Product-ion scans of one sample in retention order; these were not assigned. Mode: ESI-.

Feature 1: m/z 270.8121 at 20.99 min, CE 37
|mass|INTENSITY|
|-----|-----|
|126.9051|999|

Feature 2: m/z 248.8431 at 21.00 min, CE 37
|mass|INTENSITY|
|-----|-----|
|98.9491|999|
|248.8434|218|
|126.9050|105|
|112.9857|56|

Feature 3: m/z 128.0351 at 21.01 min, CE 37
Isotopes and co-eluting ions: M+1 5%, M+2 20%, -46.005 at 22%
|mass|INTENSITY|
|-----|-----|
|128.0354|999|
|72.8126|87|
|123.4799|85|
|84.7070|81|

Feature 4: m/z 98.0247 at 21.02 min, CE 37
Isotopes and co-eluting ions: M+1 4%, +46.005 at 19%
|mass|INTENSITY|
|-----|-----|
|72.5093|999|
|77.9748|920|
|98.0247|871|
|65.3351|795|
|63.8397|760|
|76.2946|708|
|80.7146|677|

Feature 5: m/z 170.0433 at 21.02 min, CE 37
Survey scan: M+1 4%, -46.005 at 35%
|mass|INTENSITY|
|-----|-----|
|102.0561|999|
|74.6344|67|
|155.8952|59|
|52.6288|58|

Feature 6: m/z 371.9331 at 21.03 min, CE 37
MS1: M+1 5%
|mass|INTENSITY|
|-----|-----|
|126.9051|999|

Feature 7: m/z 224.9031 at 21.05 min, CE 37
|mass|INTENSITY|
|-----|-----|
|126.9051|999|
|224.9035|41|

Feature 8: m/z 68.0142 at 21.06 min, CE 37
|mass|INTENSITY|
|-----|-----|
|68.0141|999|
|50.0033|785|

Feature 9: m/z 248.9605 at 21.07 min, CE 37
|mass|INTENSITY|
|-----|-----|
|98.9490|999|
|126.9050|112|
|112.9856|31|

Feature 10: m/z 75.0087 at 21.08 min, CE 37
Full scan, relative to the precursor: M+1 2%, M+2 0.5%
|mass|INTENSITY|
|-----|-----|
|75.0088|999|
|72.9931|69|

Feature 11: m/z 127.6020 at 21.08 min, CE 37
|mass|INTENSITY|
|-----|-----|
|68.0173|999|
|70.0116|907|

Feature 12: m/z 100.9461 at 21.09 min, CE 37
|mass|INTENSITY|
|-----|-----|
|100.9461|999|
|84.9512|42|

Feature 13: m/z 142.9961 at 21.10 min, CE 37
|mass|INTENSITY|
|-----|-----|
|75.0087|999|
|116.0254|138|
|137.0022|93|

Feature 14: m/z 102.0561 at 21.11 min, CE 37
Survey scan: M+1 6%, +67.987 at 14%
|mass|INTENSITY|
|-----|-----|
|102.0561|999|
|72.3594|303|
|69.8241|233|
|59.9215|176|

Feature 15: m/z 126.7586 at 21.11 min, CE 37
|mass|INTENSITY|
|-----|-----|
|126.9051|999|

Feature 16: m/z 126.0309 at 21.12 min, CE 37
|mass|INTENSITY|
|-----|-----|
|126.0308|999|
|72.5721|377|
|50.3591|227|
|61.9354|221|
|55.0300|218|
|88.2588|196|

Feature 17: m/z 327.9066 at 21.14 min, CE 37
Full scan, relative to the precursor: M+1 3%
|mass|INTENSITY|
|-----|-----|
|126.9051|999|
|150.0177|45|
|238.0813|37|
|181.0598|35|
|250.0807|32|

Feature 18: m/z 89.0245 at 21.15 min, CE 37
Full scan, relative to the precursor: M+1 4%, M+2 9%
|mass|INTENSITY|
|-----|-----|
|89.0243|999|
|72.7325|81|
|70.9777|67|
|64.0119|59|

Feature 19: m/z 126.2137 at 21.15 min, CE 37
|mass|INTENSITY|
|-----|-----|
|126.2098|999|
|55.0296|303|
|109.8984|265|
|59.3372|225|
|58.7638|215|

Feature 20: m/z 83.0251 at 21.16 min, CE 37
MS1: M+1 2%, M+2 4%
|mass|INTENSITY|
|-----|-----|
|83.0251|999|
|71.2762|150|
|51.2798|27|
|62.1175|25|
|55.6461|25|
|76.5922|25|
|73.8791|25|
|63.2003|23|

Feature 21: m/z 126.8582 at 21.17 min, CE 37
|mass|INTENSITY|
|-----|-----|
|126.9051|999|
|127.0488|6|

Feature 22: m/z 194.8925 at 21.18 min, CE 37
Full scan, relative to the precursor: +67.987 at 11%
|mass|INTENSITY|
|-----|-----|
|126.9051|999|
|194.8926|50|

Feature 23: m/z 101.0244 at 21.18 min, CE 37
|mass|INTENSITY|
|-----|-----|
|84.9512|999|
|70.9102|147|

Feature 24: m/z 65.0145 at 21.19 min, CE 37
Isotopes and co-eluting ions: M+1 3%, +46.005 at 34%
|mass|INTENSITY|
|-----|-----|
|65.0145|999|
|64.0066|48|

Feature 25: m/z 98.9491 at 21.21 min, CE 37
|mass|INTENSITY|
|-----|-----|
|98.9491|999|
|82.9542|43|
|70.9894|7|

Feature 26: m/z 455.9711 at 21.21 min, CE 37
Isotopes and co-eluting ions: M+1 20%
|mass|INTENSITY|
|-----|-----|
|328.0587|999|
|126.9052|787|
|306.0783|198|
|128.0354|92|
|150.0175|61|
|174.9059|53|
|367.8863|51|
|325.7173|49|
|158.8881|47|
|226.0632|46|

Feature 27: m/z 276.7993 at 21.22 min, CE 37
|mass|INTENSITY|
|-----|-----|
|126.9049|999|
|276.7993|799|

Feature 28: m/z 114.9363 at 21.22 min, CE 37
|mass|INTENSITY|
|-----|-----|
|114.9362|999|
|72.3192|74|
|93.4253|49|
|106.7269|45|
|111.2561|43|
|84.2756|43|
|99.3032|42|

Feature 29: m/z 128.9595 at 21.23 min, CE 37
|mass|INTENSITY|
|-----|-----|
|70.8789|999|
|85.0293|934|
|85.9909|883|
|106.9944|838|
|117.8372|827|
|108.9975|776|
|75.9704|745|
|51.0088|717|
|55.9859|715|
|70.9432|708|
|114.1520|639|

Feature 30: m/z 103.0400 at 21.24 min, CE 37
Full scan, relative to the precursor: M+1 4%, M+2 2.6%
|mass|INTENSITY|
|-----|-----|
|59.0137|999|
|103.0402|199|
|66.9988|39|

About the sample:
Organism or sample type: Mus musculus
Instrument: Thermo Q Exactive Plus Orbitrap
Study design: Primary hepatocytes from GLS2 knockout and wild-type mice were compared after a glutamine-free period and 60 min of glutamine resupply. The aim was to find metabolite features altered by GLS2 loss and to test a retention time prediction model for identifying them.
Preparation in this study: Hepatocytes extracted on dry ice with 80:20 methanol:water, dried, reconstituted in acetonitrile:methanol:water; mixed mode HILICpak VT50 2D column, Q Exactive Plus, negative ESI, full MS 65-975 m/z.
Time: 60 min after glutamine
Material: primary hepatocytes
Genotype: GLS2 knockout
Treatment: 5 mM glutamine resupply after glutamine-free medium
Data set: GLS2KO vs WT mouse hepatocytes
